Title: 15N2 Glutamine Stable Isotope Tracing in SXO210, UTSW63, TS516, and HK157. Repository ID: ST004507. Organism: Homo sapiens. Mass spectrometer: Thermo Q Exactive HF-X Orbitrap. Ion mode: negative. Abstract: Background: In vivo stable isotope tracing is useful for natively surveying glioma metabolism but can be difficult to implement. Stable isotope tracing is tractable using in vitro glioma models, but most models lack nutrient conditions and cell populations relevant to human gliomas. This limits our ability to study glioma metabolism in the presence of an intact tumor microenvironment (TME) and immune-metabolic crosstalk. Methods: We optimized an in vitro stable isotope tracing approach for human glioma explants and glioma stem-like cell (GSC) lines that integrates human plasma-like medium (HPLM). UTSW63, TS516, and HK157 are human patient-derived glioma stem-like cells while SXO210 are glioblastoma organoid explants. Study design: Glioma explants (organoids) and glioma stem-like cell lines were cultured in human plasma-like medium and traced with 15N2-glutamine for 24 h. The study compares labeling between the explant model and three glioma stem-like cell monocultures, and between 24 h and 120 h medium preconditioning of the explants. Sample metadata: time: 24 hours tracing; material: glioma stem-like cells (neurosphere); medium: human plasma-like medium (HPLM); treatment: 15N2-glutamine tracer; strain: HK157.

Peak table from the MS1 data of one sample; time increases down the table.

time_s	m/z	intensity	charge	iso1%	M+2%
441	101.024	2.9e5	-	-	-
441	187.097	2.8e5	-	-	-
441	218.033	1.7e5	-	-	-
441	85.029	1.0e5	-	-	-
441	119.059	6.6e4	-	-	-
441	153.017	6.5e4	-	-	-
441	278.903	4.7e4	-	-	-
441	155.037	4.5e4	-	-	-
441	121.039	4.2e4	-	-	-
441	87.047	3.9e4	-	-	-
441	160.999	3.6e4	-	-	-
442	239.077	1.7e5	-	-	-
442	132.946	1.1e5	-	-	-
442	202.019	9.2e4	-	-	-
442	307.084	8.1e4	-	-	-
442	214.866	4.3e4	-	-	-
442	95.014	4.0e4	-	-	-
442	316.879	3.6e4	-	-	-
443	222.936	6.7e4	-	-	-
443	74.962	5.3e4	-	-	-
443	154.967	3.4e4	-	-	-
443	156.965	3.3e4	-	-	-
445	94.925	6.4e5	-	-	-
445	72.993	5.4e5	-	-	-
445	119.947	4.2e5	-	-	-
445	139.984	4.6e4	-	-	-
446	113.014	1.3e5	-	-	-
446	257.036	9.7e4	-	-	-
446	140.986	8.2e4	-	-	-
446	139.014	3.9e4	-	-	-
446	323.079	3.9e4	-	-	-
446	290.088	3.8e4	-	-	-
446	101.042	3.8e4	-	-	-
447	288.049	4.8e5	1	11	-
447	111.020	4.6e5	-	-	-
447	287.052	4.2e5	1	7	35
447	112.017	3.4e5	-	-	-
447	156.001	1.4e5	-	-	-
447	310.114	1.1e5	-	-	-
447	132.923	5.8e4	-	-	-
447	380.905	3.5e4	-	-	-
448	250.021	8.6e4	-	-	-
448	215.028	6.6e4	-	-	-
448	283.102	5.4e4	-	-	-
448	231.014	3.3e4	-	-	-
449	316.116	4.5e5	1	13	-
449	205.991	1.4e5	-	-	-
449	292.072	8.8e4	-	-	-
449	210.002	8.5e4	-	-	-
449	131.046	8.0e4	-	-	-
449	245.979	7.3e4	-	-	-
449	96.960	6.5e4	-	-	-
449	294.068	5.5e4	-	-	-
449	141.020	5.4e4	-	-	-
449	170.010	5.1e4	-	-	-
449	235.953	4.8e4	-	-	-
449	185.118	4.6e4	-	-	-
449	332.024	3.9e4	-	-	-
449	438.984	3.8e4	-	-	-
450	212.065	3.9e5	-	-	-
450	203.994	3.7e5	-	-	-
450	361.007	3.6e5	-	-	-
450	299.087	2.9e5	-	-	-
450	215.039	2.3e5	-	-	-
450	228.039	1.5e5	-	-	-
450	145.999	1.2e5	-	-	-
450	357.046	1.1e5	-	-	-
450	387.165	8.8e4	-	-	-
450	171.006	8.5e4	-	-	-
450	343.069	6.6e4	-	-	-
450	166.039	6.2e4	-	-	-
450	399.030	6.1e4	-	-	-
450	415.004	5.9e4	-	-	-
450	152.996	5.6e4	-	-	-
450	247.976	5.5e4	-	-	-
450	167.027	5.5e4	-	-	-
450	167.008	5.4e4	-	-	-
450	261.953	5.0e4	-	-	-
450	116.928	5.0e4	-	-	-
450	241.092	5.0e4	-	-	-
450	181.036	4.7e4	-	-	-
450	96.020	4.7e4	-	-	-
450	373.020	4.5e4	-	-	-
450	417.002	4.3e4	-	-	-
450	349.022	3.6e4	-	-	-
451	367.105	6.7e5	1	13	-
451	152.044	3.8e5	-	-	-
451	112.051	2.7e5	-	-	-
451	341.072	1.9e5	-	-	-
451	366.108	1.8e5	-	-	-
451	320.072	1.6e5	-	-	-
451	310.125	1.5e5	-	-	-
451	124.015	1.4e5	-	-	-
451	234.047	1.2e5	-	-	-
451	360.010	1.2e5	-	-	-
451	136.991	9.2e4	-	-	-
451	224.854	8.4e4	-	-	-
451	305.095	7.9e4	-	-	-
451	225.976	6.3e4	-	-	-
451	149.994	5.5e4	-	-	-
451	321.069	5.4e4	-	-	-
451	357.031	5.4e4	-	-	-
451	240.953	5.2e4	-	-	-
451	510.097	4.9e4	-	-	-
451	307.979	4.4e4	-	-	-
451	336.898	4.4e4	-	-	-
451	147.996	4.3e4	-	-	-
451	294.991	4.2e4	-	-	-
451	296.988	4.0e4	-	-	-
451	494.123	3.8e4	-	-	-
451	168.994	3.8e4	-	-	-
451	263.950	3.7e4	-	-	-
451	472.963	3.6e4	-	-	-
451	178.072	3.6e4	-	-	-
453	168.018	3.6e5	-	-	-
453	224.979	2.3e5	-	-	-
453	251.998	1.9e5	-	-	-
453	230.016	1.2e5	-	-	-
453	226.976	8.4e4	-	-	-
453	336.046	8.1e4	-	-	-
453	189.003	7.2e4	-	-	-
453	165.005	7.0e4	-	-	-
453	136.943	4.9e4	-	-	-
453	363.054	4.6e4	-	-	-
453	157.050	3.9e4	-	-	-
453	156.994	3.5e4	-	-	-
454	298.114	4.3e5	-	-	-
454	211.001	2.3e5	-	-	-
454	166.013	1.8e5	-	-	-
454	271.102	1.5e5	-	-	-
454	76.970	1.2e5	-	-	-
454	72.009	1.1e5	-	-	-
454	308.116	9.8e4	-	-	-
454	95.980	6.5e4	-	-	-
454	270.023	3.7e4	-	-	-
454	176.983	3.5e4	-	-	-
455	176.009	3.3e5	-	-	-
455	167.061	1.9e5	-	-	-
455	178.006	1.1e5	-	-	-
455	200.054	1.0e5	-	-	-
455	170.044	5.9e4	-	-	-
455	141.048	5.6e4	-	-	-
455	155.037	5.0e4	-	-	-
455	256.991	3.7e4	-	-	-
456	74.025	1.8e5	-	-	-
456	156.998	1.1e5	-	-	-
456	93.046	6.9e4	-	-	-
456	141.020	6.4e4	-	-	-
456	174.007	5.1e4	-	-	-
456	214.018	4.9e4	-	-	-
456	110.072	4.6e4	-	-	-
456	116.928	3.9e4	-	-	-
457	180.087	1.4e5	-	-	-
457	252.038	1.1e5	-	-	-
457	254.035	8.8e4	-	-	-
457	125.001	5.5e4	-	-	-
457	134.943	3.6e4	-	-	-
457	85.999	3.6e4	-	-	-
458	170.833	2.3e5	-	-	-
458	270.798	1.7e5	-	-	-
458	198.015	1.7e5	-	-	-
458	214.973	1.5e5	-	-	-
458	172.830	1.0e5	-	-	-
458	137.035	5.4e4	-	-	-
458	184.061	4.0e4	-	-	-
459	124.007	6.6e5	-	-	-
459	80.917	3.8e5	-	-	-
459	284.775	3.3e5	-	-	-
459	268.801	2.9e5	-	-	-
459	78.919	2.7e5	-	-	-
459	152.883	2.5e5	-	-	-
459	88.042	2.5e5	-	-	-
459	300.749	2.2e5	-	-	-
459	286.772	2.1e5	-	-	-
459	198.954	1.9e5	-	-	-
459	282.777	1.8e5	-	-	-
459	302.746	1.6e5	-	-	-
459	266.804	1.6e5	-	-	-
459	92.929	1.4e5	-	-	-
459	226.816	1.4e5	-	-	-
459	298.751	1.3e5	-	-	-
459	224.819	1.2e5	-	-	-
459	210.842	1.2e5	-	-	-
459	288.769	1.0e5	-	-	-
459	316.722	1.0e5	-	-	-
459	231.010	8.7e4	-	-	-
459	318.720	8.5e4	-	-	-
459	242.790	7.7e4	-	-	-
459	212.839	7.1e4	-	-	-
459	314.725	6.8e4	-	-	-
459	140.071	5.7e4	-	-	-
459	122.033	5.1e4	-	-	-
459	142.929	4.5e4	-	-	-
459	101.042	4.1e4	-	-	-
461	156.043	6.6e5	-	-	-
461	80.965	4.6e5	-	-	-
461	321.003	3.9e5	-	-	-
461	94.018	3.8e5	-	-	-
461	181.015	3.6e5	-	-	-
461	150.886	3.5e5	-	-	-
